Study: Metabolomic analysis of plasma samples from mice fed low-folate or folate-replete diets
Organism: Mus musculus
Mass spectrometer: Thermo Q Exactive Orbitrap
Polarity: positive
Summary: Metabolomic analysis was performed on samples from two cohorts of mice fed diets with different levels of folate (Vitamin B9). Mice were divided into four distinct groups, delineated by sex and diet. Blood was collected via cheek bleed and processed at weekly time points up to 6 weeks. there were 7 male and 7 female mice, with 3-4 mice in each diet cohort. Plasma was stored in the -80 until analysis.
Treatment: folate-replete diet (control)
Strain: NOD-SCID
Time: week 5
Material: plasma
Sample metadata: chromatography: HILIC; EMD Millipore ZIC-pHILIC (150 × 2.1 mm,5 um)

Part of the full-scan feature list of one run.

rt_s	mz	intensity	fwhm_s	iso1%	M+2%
1073	145.986	7.4e4	41	-	-
1075	656.801	2.0e5	20	-	-
1075	612.837	1.8e5	27	-	-
1075	205.086	1.5e5	330	-	-
1075	727.819	1.4e5	20	-	-
1076	128.948	4.0e5	7	-	-
1076	928.756	2.6e5	9	-	-
1076	731.751	2.0e5	20	-	-
1076	665.819	2.0e5	12	-	-
1076	826.738	1.8e5	25	-	-
1076	128.946	1.5e5	22	-	-
1076	800.810	1.2e5	15	-	-
1077	550.838	2.2e5	24	-	-
1077	817.719	1.8e5	20	-	-
1077	561.828	1.8e5	27	-	-
1077	87.044	1.3e5	448	-	-
1077	855.763	1.3e5	16	-	-
1077	932.701	1.1e5	24	-	-
1077	685.827	1.1e5	7	-	-
1078	959.755	1.7e5	21	-	-
1078	917.766	1.4e5	20	-	-
1078	833.783	1.4e5	9	-	-
1078	488.838	1.3e5	28	-	-
1078	793.764	1.2e5	22	-	-
1078	941.716	9.2e4	11	-	-
1079	592.802	6.1e5	27	-	-
1079	508.846	5.1e5	28	-	-
1079	592.828	5.0e5	25	-	-
1079	128.957	4.3e5	18	-	-
1079	213.109	3.6e5	21	-	-
1079	698.791	3.3e5	21	-	-
1079	128.914	3.2e5	14	-	-
1079	760.791	3.1e5	13	-	-
1079	720.774	2.8e5	22	-	-
1079	519.839	2.6e5	18	-	-
1079	782.773	2.6e5	26	-	-
1079	718.801	2.3e5	9	-	-
1079	698.765	2.3e5	28	-	-
1079	906.775	2.1e5	25	-	-
1079	634.819	2.0e5	24	-	-
1079	140.972	1.7e5	28	-	-
1079	180.964	1.7e5	22	-	-
1079	696.819	1.5e5	20	-	-
1079	976.666	1.5e5	18	-	-
1079	709.782	1.3e5	22	-	-
1079	771.782	1.3e5	25	-	-
1079	199.169	1.2e5	275	-	-
1079	128.937	1.1e5	11	-	-
1079	815.747	1.1e5	8	-	-
1079	477.846	1.1e5	25	-	-
1079	884.792	9.9e4	16	-	-
1079	601.846	9.0e4	24	-	-
1080	296.918	6.0e5	15	-	-
1080	530.829	5.3e5	26	-	-
1080	358.892	5.0e5	18	-	-
1080	252.025	4.5e5	16	-	-
1080	654.828	3.6e5	26	-	-
1080	296.051	3.4e5	20	-	-
1080	605.792	3.3e5	25	-	-
1080	625.785	3.2e5	22	-	-
1080	420.867	3.1e5	22	-	-
1080	594.801	2.2e5	21	-	-
1080	716.828	2.2e5	15	-	-
1080	804.756	2.1e5	24	-	-
1080	581.837	1.9e5	26	-	-
1080	802.783	1.8e5	20	-	-
1080	253.059	1.8e5	19	-	-
1080	667.792	1.6e5	24	-	-
1080	548.865	1.6e5	20	-	-
1080	632.846	1.6e5	21	-	-
1080	954.682	1.5e5	25	-	-
1080	890.701	1.4e5	18	-	-
1080	235.128	1.3e5	13	-	-
1080	526.883	1.3e5	13	-	-
1080	362.023	1.1e5	39	-	-
1080	316.188	1.1e5	48	-	-
1080	285.029	9.6e4	9	-	-
1080	136.076	9.4e4	193	-	-
1082	212.936	2.8e5	12	-	-
1082	738.811	2.6e5	22	-	-
1082	256.059	2.5e5	24	-	-
1082	822.793	2.0e5	27	-	-
1082	791.792	1.6e5	24	-	-
1082	393.864	1.1e5	25	-	-
1082	158.118	7.5e4	120	-	-
1082	286.928	7.4e4	18	-	-
1083	194.115	4.2e5	28	-	-
1083	464.882	3.2e5	18	-	-
1083	711.755	2.6e5	22	-	-
1083	398.884	1.8e5	21	-	-
1083	870.700	1.6e5	22	-	-
1083	875.772	1.5e5	22	-	-
1083	687.800	1.5e5	21	-	-
1083	413.266	1.3e5	34	-	-
1083	824.765	1.2e5	12	-	-
1083	740.782	1.1e5	19	-	-
1083	968.772	1.0e5	13	-	-
1083	208.001	8.3e4	14	-	-
1083	317.997	8.0e4	13	-	-
1083	773.754	7.3e4	11	-	-
1084	614.810	3.9e5	27	-	-
1084	570.846	3.7e5	22	-	-
1084	354.895	3.2e5	16	-	-
1084	128.916	3.1e5	11	-	-
1084	158.154	2.1e5	296	-	-
1084	583.810	2.1e5	24	-	-
1084	784.734	1.9e5	21	-	-
1084	413.860	1.6e5	20	-	-
1084	707.810	1.6e5	24	-	-
1084	866.754	1.3e5	15	-	-
1084	219.174	1.3e5	198	-	-
1084	214.028	1.3e5	15	-	-
1084	466.856	1.2e5	15	-	-
1084	769.809	8.9e4	18	-	-
1084	487.842	8.2e4	14	-	-
1084	99.055	6.2e4	8	-	-
1085	171.099	5.4e5	21	-	-
1085	636.792	4.2e5	21	-	-
1085	486.864	3.9e5	24	-	-
1085	499.828	3.4e5	27	-	-
1085	128.960	3.2e5	15	-	-
1085	541.820	3.1e5	26	-	-
1085	676.809	3.1e5	28	-	-
1085	678.768	2.6e5	24	-	-
1085	214.149	2.1e5	20	-	-
1085	844.773	2.0e5	27	-	-
1085	749.800	1.7e5	21	-	-
1085	572.804	1.7e5	21	-	-
1085	623.828	1.6e5	25	-	-
1085	742.755	1.5e5	27	-	-
1085	107.070	1.4e5	200	-	-
1085	837.718	1.2e5	12	-	-
1085	163.075	9.0e4	118	-	-
1085	251.047	8.9e4	9	-	-
1085	128.970	8.1e4	6	-	-
1086	764.737	4.2e5	26	-	-
1086	213.036	1.5e5	24	-	-
1086	447.347	1.0e5	38	-	-
1087	170.096	3.4e5	655	-	-
1087	466.841	2.2e5	27	-	-
1087	435.855	2.1e5	28	-	-
1087	539.847	1.7e5	8	-	-
1087	603.819	1.7e5	25	-	-
1087	813.773	1.4e5	25	-	-
1087	156.138	1.2e5	359	-	-
1087	864.782	1.1e5	20	-	-
1087	150.121	9.5e4	138	-	-
1087	751.772	8.7e4	8	-	-
1087	80.049	7.8e4	30	-	-
1089	250.178	1.3e5	38	-	-
1089	643.837	8.1e4	9	-	-
1089	848.718	7.3e4	7	-	-
1090	886.765	2.2e5	8	-	-
1090	833.783	1.4e5	8	-	-
1090	700.764	9.0e4	13	-	-
1090	406.202	6.4e4	11	-	-
1095	544.824	1.1e5	7	-	-
1096	228.007	2.6e5	45	-	-
1096	650.787	9.4e4	7	-	-
1096	491.842	8.2e4	5	-	-
1096	161.096	5.5e4	13	-	-
1097	536.837	3.0e5	13	-	-
1097	642.800	1.6e5	13	-	-
1097	576.829	1.4e5	13	-	-
1097	408.890	1.1e5	7	-	-
1097	620.818	1.0e5	8	-	-
1098	430.872	4.3e5	13	-	-
1098	470.865	3.3e5	13	-	-
1098	492.873	8.7e4	7	-	-
1099	364.900	5.4e5	14	-	-
1099	218.944	1.0e5	7	-	-
1099	182.949	9.7e4	10	-	-
1099	626.827	9.2e4	11	-	-
1101	250.892	3.9e5	45	-	-
1101	192.965	2.3e5	13	-	-
1101	454.891	1.6e5	13	-	-
1101	212.104	1.4e5	34	-	-
1101	520.863	1.3e5	11	-	-
1102	308.934	2.5e5	11	-	-
1102	203.223	1.2e5	167	-	-
1102	398.925	9.6e4	8	-	-
1102	682.791	9.1e4	11	-	-
1102	96.064	5.8e4	8	-	-
1103	348.927	2.2e5	13	-	-
1103	414.898	2.0e5	13	-	-
1103	502.813	1.4e5	23	-	-
1103	282.955	1.1e5	12	-	-
1103	115.075	1.1e5	150	-	-
1103	241.962	9.8e4	10	-	-
1103	257.936	9.6e4	19	-	-
1103	332.953	9.3e4	10	-	-
1103	135.144	9.0e4	10	-	-
1103	438.917	7.0e4	6	-	-
1103	504.889	7.0e4	6	-	-
1103	129.066	6.6e4	18	-	-
1103	111.979	5.8e4	11	-	-
1103	323.907	5.8e4	10	-	-
1103	393.290	5.4e4	12	-	-
1104	242.963	3.2e5	15	-	-
1104	462.820	2.2e5	21	-	-
1104	90.063	2.0e5	494	-	-
1104	141.110	1.6e5	18	-	-
1104	568.784	1.4e5	22	-	-
1104	152.972	1.3e5	23	-	-
1104	138.919	1.1e5	18	-	-
1104	160.967	1.0e5	31	-	-
1104	226.989	9.4e4	10	-	-
1104	560.855	7.8e4	10	-	-
1104	434.334	7.5e4	26	-	-
1104	251.048	7.0e4	10	-	-
1104	97.991	6.7e4	13	-	-
1104	212.128	6.6e4	12	-	-
1104	674.747	6.1e4	12	-	-
1105	178.123	6.9e4	100	-	-
1107	396.848	2.6e5	30	-	-
1107	210.089	9.4e4	21	-	-
1108	290.884	5.4e5	35	-	-
1108	218.103	2.9e5	27	-	-
1108	173.058	1.4e5	27	-	-
1108	135.108	1.3e5	13	-	-
1108	298.929	1.0e5	16	-	-
1108	259.130	8.7e4	34	-	-
1108	212.109	8.1e4	16	-	-
1108	124.039	5.7e4	12	-	-
1108	608.777	5.3e4	12	-	-
1109	78.956	2.2e5	27	-	-
1109	245.979	1.0e5	17	-	-
1109	273.910	7.4e4	18	-	-
1110	356.856	3.5e5	30	-	-
1110	146.926	2.7e5	35	-	-
1110	266.151	7.8e4	33	-	-
1110	250.064	5.5e4	11	-	-
1112	243.981	6.4e5	18	-	-
1112	94.930	4.7e5	15	-	-
1112	478.794	1.7e5	22	-	-
1112	428.796	1.4e5	18	-	-
1112	332.162	9.0e4	36	-	-
1112	250.037	6.8e4	19	-	-
1113	372.830	2.9e5	23	-	-
1113	322.832	2.5e5	18	-	-
1113	412.822	2.3e5	22	-	-
1113	178.873	2.1e5	15	-	-
1113	135.097	2.0e5	28	-	-
1113	224.913	1.6e5	22	-	-
1113	518.787	9.9e4	18	-	-
1113	510.742	8.7e4	11	-	-
1113	232.040	8.0e4	17	-	-
1113	444.770	7.9e4	8	-	-
1113	292.882	7.6e4	19	-	-
1113	96.928	7.2e4	7	-	-
1113	276.909	5.9e4	12	-	-
1114	198.923	3.0e5	15	-	-
1114	494.768	1.4e5	13	-	-
1114	229.120	9.8e4	22	-	-
1114	374.828	5.9e4	16	-	-
1115	162.900	3.9e5	23	-	-
1115	421.173	3.6e5	34	24	-
1115	118.094	1.7e5	349	-	-
1115	338.806	1.1e5	12	-	-
1115	429.240	9.7e4	31	-	-
1115	404.777	9.4e4	10	-	-
1115	534.761	8.0e4	16	-	-
1115	161.096	7.1e4	87	-	-
1115	99.055	5.9e4	8	-	-
1115	220.182	5.9e4	30	-	-
1116	306.858	4.7e5	23	-	-
1116	282.839	2.4e5	18	-	-
1116	388.804	1.8e5	19	-	-
1116	298.813	1.1e5	13	-	-
1116	277.095	8.8e4	30	-	-
1116	216.868	6.0e4	8	-	-
1118	308.856	8.5e4	22	-	-
1119	324.830	8.3e4	11	-	-
1120	200.894	1.4e5	22	-	-
1120	673.229	1.2e5	98	-	-
1121	447.347	6.4e4	31	-	-
1121	198.113	6.1e4	22	-	-
1122	266.866	4.2e5	24	-	-
1122	212.081	1.0e5	31	-	-
1124	184.920	1.8e5	36	-	-
1124	461.138	7.8e4	59	-	-
1124	462.146	6.4e4	30	-	-
1124	167.034	5.4e4	21	-	-
1125	137.106	1.9e5	396	-	-
1125	126.066	6.5e4	58	-	-
1125	252.055	6.0e4	7	-	-
1125	119.086	5.7e4	35	-	-
1126	169.122	6.7e4	24	-	-
1126	121.028	5.1e4	15	-	-
1127	158.081	5.1e4	11	-	-
1128	212.105	2.2e5	46	-	-
1128	353.207	6.8e4	7	-	-
1130	212.109	1.2e5	22	-	-
1130	100.039	6.1e4	27	-	-
1130	166.144	5.7e4	7	-	-
1130	82.014	5.2e4	19	-	-
1131	209.069	1.2e5	83	-	-
1131	218.896	7.9e4	21	-	-
1131	124.039	6.0e4	22	-	-
1132	212.176	1.1e5	44	-	-
1133	168.138	1.9e5	294	-	-
1133	190.050	7.2e4	36	-	-
1134	202.918	8.4e4	19	-	-
1134	212.128	8.4e4	24	-	-
1134	390.877	8.0e4	74	-	-
1136	140.118	5.2e4	10	-	-
1137	126.103	1.9e5	280	-	-
1138	135.107	1.7e5	45	-	-
1138	217.107	1.0e5	118	-	-
1138	422.866	7.9e4	69	-	-
1138	616.175	7.7e4	86	-	-
1139	202.934	6.4e4	18	-	-
1139	96.064	5.6e4	15	-	-
1139	250.178	5.1e4	6	-	-
1142	212.087	2.3e5	36	-	-
1142	135.143	1.2e5	378	-	-
1142	181.939	9.8e4	33	-	-
1142	109.076	6.0e4	11	-	-
1143	234.918	3.8e5	77	-	-
1143	212.033	1.8e5	73	-	-
1143	251.000	8.2e4	112	-	-
1143	171.099	7.2e4	11	-	-
1143	420.332	6.0e4	39	-	-
1144	168.069	3.2e5	91	-	-
1144	327.008	2.2e5	355	-	-
1144	173.117	1.2e5	110	-	-
1144	220.182	8.3e4	70	-	-
1144	172.097	7.6e4	64	-	-
1144	382.877	6.4e4	11	-	-
1145	300.885	5.9e4	28	-	-
1145	79.021	5.1e4	10	-	-
1145	400.857	5.1e4	7	-	-
1147	116.115	7.9e4	103	-	-
1149	331.002	9.3e4	104	-	-
1149	199.144	6.8e4	15	-	-
1149	296.051	6.6e4	74	-	-
1150	268.893	7.0e4	68	-	-
1150	137.096	7.0e4	98	-	-
1150	143.082	5.9e4	42	-	-
1150	866.436	5.3e4	12	-	-
1151	240.142	8.5e4	74	-	-
1151	183.102	6.3e4	25	-	-
1151	156.102	6.2e4	8	-	-
1151	316.188	5.8e4	28	-	-
1151	110.071	5.5e4	11	-	-
1153	129.066	7.9e4	60	-	-
1153	190.050	6.5e4	52	-	-
1153	145.986	5.8e4	21	-	-
1153	141.051	5.8e4	6	-	-
1153	446.168	5.3e4	13	-	-
1154	144.066	9.6e4	105	-	-
1154	384.221	7.6e4	62	-	-
1154	250.178	6.2e4	11	-	-
1155	173.154	2.8e5	524	-	-
1155	139.050	1.3e5	77	-	-
1155	212.013	1.2e5	95	-	-
1155	136.062	7.5e4	56	-	-
1155	166.123	7.5e4	47	-	-
1155	123.117	7.4e4	21	-	-
1155	226.937	7.3e4	75	-	-
1156	208.191	1.6e5	402	-	-
1156	186.944	1.5e5	73	-	-
1156	212.178	1.4e5	64	-	-
1156	173.137	9.2e4	109	-	-
1156	304.899	7.5e4	62	-	-
1156	278.903	6.8e4	58	-	-
1156	109.076	6.0e4	33	-	-
1157	113.071	1.2e5	99	-	-
1157	212.128	7.0e4	11	-	-
1157	121.028	5.8e4	11	-	-
1157	215.103	5.5e4	11	-	-
1159	152.047	3.2e5	265	-	-
1159	344.892	5.5e4	13	-	-
1160	257.149	1.4e5	93	-	-
1160	235.913	1.1e5	110	-	-
1160	166.975	1.1e5	74	-	-
1160	99.055	7.0e4	75	-	-
1161	202.934	6.3e4	16	-	-
1161	198.112	6.1e4	31	-	-
1161	127.075	5.4e4	10	-	-
1162	202.922	1.5e5	65	-	-
1162	123.964	1.1e5	170	-	-
1162	97.040	9.2e4	57	-	-
1162	195.123	8.2e4	80	-	-
1162	139.112	7.1e4	64	-	-
1162	237.196	5.8e4	36	-	-
1162	169.122	5.4e4	15	-	-
1162	100.112	5.2e4	15	-	-
1163	212.175	1.4e5	56	-	-
1163	378.874	9.3e4	76	-	-
1165	251.047	6.1e4	23	-	-
1165	400.856	6.0e4	15	-	-
1165	125.096	5.6e4	42	-	-
1165	146.081	5.4e4	10	-	-
1166	135.109	8.3e4	35	-	-
1167	155.107	2.9e5	117	-	-
1167	329.005	2.3e5	298	-	-
1167	233.915	1.3e5	100	-	-
1167	212.127	9.1e4	5	-	-
1167	164.930	8.3e4	63	-	-
